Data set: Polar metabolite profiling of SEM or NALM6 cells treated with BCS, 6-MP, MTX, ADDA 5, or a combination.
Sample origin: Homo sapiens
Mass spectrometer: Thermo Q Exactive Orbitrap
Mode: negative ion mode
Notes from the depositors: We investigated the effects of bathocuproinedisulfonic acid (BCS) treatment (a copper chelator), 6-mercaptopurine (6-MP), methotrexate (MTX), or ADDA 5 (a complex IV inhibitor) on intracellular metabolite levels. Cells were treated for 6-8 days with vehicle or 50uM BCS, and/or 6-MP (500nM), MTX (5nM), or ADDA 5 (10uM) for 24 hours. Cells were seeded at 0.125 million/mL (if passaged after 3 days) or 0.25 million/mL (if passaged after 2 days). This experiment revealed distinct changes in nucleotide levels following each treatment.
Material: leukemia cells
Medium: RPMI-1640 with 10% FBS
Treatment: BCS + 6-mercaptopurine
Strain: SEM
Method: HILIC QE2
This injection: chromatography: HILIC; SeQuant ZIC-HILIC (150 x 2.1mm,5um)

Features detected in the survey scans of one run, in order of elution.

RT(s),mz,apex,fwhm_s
188,127.016,1.9e5,9
191,396.999,5.8e5,9
191,564.004,3.8e5,3
191,220.019,3.3e5,3
191,340.014,2.8e5,4
191,223.986,2.7e5,3
194,76.988,3.6e5,4
194,73.017,2.6e5,4
196,90.010,3.6e5,10
197,222.982,2.8e6,4
197,107.037,1.6e6,6
197,98.025,1.5e6,6
197,122.037,1.5e6,7
197,322.980,1.3e6,4
197,111.021,1.3e6,6
197,383.966,1.2e6,10
197,85.004,1.2e6,6
197,490.881,1.2e6,12
197,125.037,1.1e6,6
197,124.053,1.0e6,7
197,95.025,1.0e6,6
197,96.009,9.6e5,6
197,99.020,8.5e5,6
197,446.971,8.4e5,10
197,86.025,8.4e5,6
197,107.026,8.3e5,6
197,110.026,8.0e5,10
197,110.037,7.2e5,7
197,113.037,6.7e5,6
197,97.041,5.9e5,6
197,114.021,5.5e5,6
197,111.058,5.5e5,6
197,74.025,5.3e5,53
197,108.021,5.3e5,6
197,442.932,4.8e5,10
197,123.021,4.8e5,18
197,138.032,4.6e5,6
197,138.069,4.2e5,7
197,139.053,4.2e5,7
197,140.048,4.1e5,6
197,153.032,3.9e5,21
197,96.960,3.9e5,6
197,88.004,3.9e5,25
197,126.032,3.8e5,4
197,94.030,3.4e5,6
197,108.058,3.1e5,10
197,127.053,3.0e5,6
197,112.042,2.8e5,10
197,72.993,2.8e5,6
197,129.032,2.5e5,4
197,220.019,2.5e5,4
197,84.009,2.5e5,6
197,112.005,2.5e5,4
197,414.920,2.1e5,25
197,104.026,2.0e5,6
197,139.016,2.0e5,7
197,118.031,1.9e5,12
198,392.986,2.8e5,13
199,132.058,1.8e6,6
199,120.058,1.5e6,6
199,136.053,1.4e6,6
199,148.053,1.4e6,6
199,134.037,1.2e6,6
199,163.064,1.2e6,6
199,145.053,1.0e6,6
199,133.053,9.6e5,6
199,121.053,9.5e5,6
199,118.043,9.2e5,6
199,150.069,7.4e5,7
199,157.053,6.8e5,6
199,175.064,6.6e5,6
199,119.026,6.5e5,6
199,171.069,6.4e5,6
199,162.069,6.4e5,6
199,147.069,6.2e5,6
199,164.048,5.9e5,6
199,133.042,5.4e5,6
199,159.069,5.3e5,6
199,189.079,5.0e5,6
199,160.053,4.9e5,6
199,187.063,4.9e5,6
199,152.048,4.9e5,6
199,178.063,4.5e5,6
199,161.048,4.4e5,6
199,150.032,4.3e5,6
199,177.079,4.3e5,6
199,146.037,4.2e5,6
199,146.074,4.2e5,6
199,287.997,4.0e5,19
199,149.048,4.0e5,6
199,166.063,3.8e5,6
199,173.048,3.1e5,6
199,202.074,3.1e5,6
199,172.064,3.1e5,6
199,174.068,2.9e5,6
199,216.090,2.9e5,4
199,201.079,2.9e5,4
199,190.063,2.6e5,4
199,176.048,2.5e5,4
199,163.053,2.4e5,7
199,162.032,2.4e5,6
199,147.058,2.4e5,6
199,135.021,2.4e5,4
199,173.084,2.4e5,4
199,198.079,2.3e5,15
199,151.064,2.2e5,6
199,165.079,2.2e5,4
199,135.069,2.2e5,4
199,165.043,2.0e5,6
199,228.089,2.0e5,4
199,134.074,2.0e5,7
199,232.084,1.9e5,4
199,188.059,1.9e5,6
201,321.966,3.4e5,19
202,396.999,7.6e5,13
202,220.019,3.3e5,6
202,260.923,3.2e5,9
203,382.973,2.4e6,10
203,228.951,2.6e6,6
203,150.003,1.6e6,7
203,135.031,1.0e6,18
203,89.024,9.1e5,16
203,149.999,7.8e5,12
203,122.008,7.3e5,12
203,186.005,6.9e5,18
203,117.021,6.8e5,15
203,85.029,4.4e5,25
203,161.010,3.4e5,15
203,216.934,2.8e5,15
203,166.016,2.7e5,59
203,183.984,2.5e5,19
203,76.970,2.2e5,10
203,165.998,2.1e5,12
208,120.022,4.6e5,7
208,87.045,2.3e5,19
209,142.964,2.7e6,12
209,412.955,1.9e6,3
209,378.988,1.9e6,3
209,150.987,1.8e6,31
209,290.979,1.6e6,19
209,151.965,1.6e6,42
209,322.980,1.2e6,3
209,490.881,1.0e6,3
209,255.233,9.4e5,29
209,245.971,8.9e5,3
209,152.000,6.7e5,20
209,283.264,5.1e5,16
209,140.000,4.1e5,9
209,166.055,3.8e5,10
209,230.995,3.6e5,4
209,113.962,2.8e5,15
209,462.899,2.8e5,16
209,426.899,2.7e5,13
209,179.058,2.6e5,9
209,167.959,2.5e5,4
209,211.073,2.4e5,9
209,820.574,2.4e5,9
209,199.961,2.4e5,7
209,153.989,2.4e5,6
209,177.998,2.3e5,19
209,135.069,2.2e5,7
209,337.980,2.0e5,3
209,220.019,2.0e5,6
209,448.920,1.9e5,4
209,184.953,1.9e5,6
212,222.982,1.7e6,4
212,396.998,5.5e5,4
212,230.947,4.8e5,13
212,191.021,3.8e5,4
212,187.961,2.8e5,16
213,552.935,2.1e5,10
213,122.008,4.7e5,7
213,147.031,4.1e5,62
213,426.976,2.8e5,6
213,430.940,1.9e5,4
216,153.994,2.3e6,18
216,73.029,1.2e6,6
216,115.005,1.2e6,13
216,75.009,7.7e5,18
216,128.037,6.6e5,66
216,87.009,6.3e5,16
216,105.020,5.1e5,19
216,383.951,4.0e5,3
216,111.058,3.8e5,19
216,83.014,3.7e5,12
216,71.014,3.5e5,13
216,152.984,3.5e5,7
216,103.004,2.6e5,12
216,145.016,2.5e5,9
216,169.989,2.4e5,9
216,185.029,2.1e5,7
216,171.140,2.0e5,22
218,378.988,2.3e6,3
218,322.980,1.7e6,3
218,222.982,1.4e6,3
218,321.985,1.3e6,3
218,430.927,1.2e6,3
218,461.907,8.7e5,3
218,136.995,7.0e5,10
218,127.005,6.6e5,13
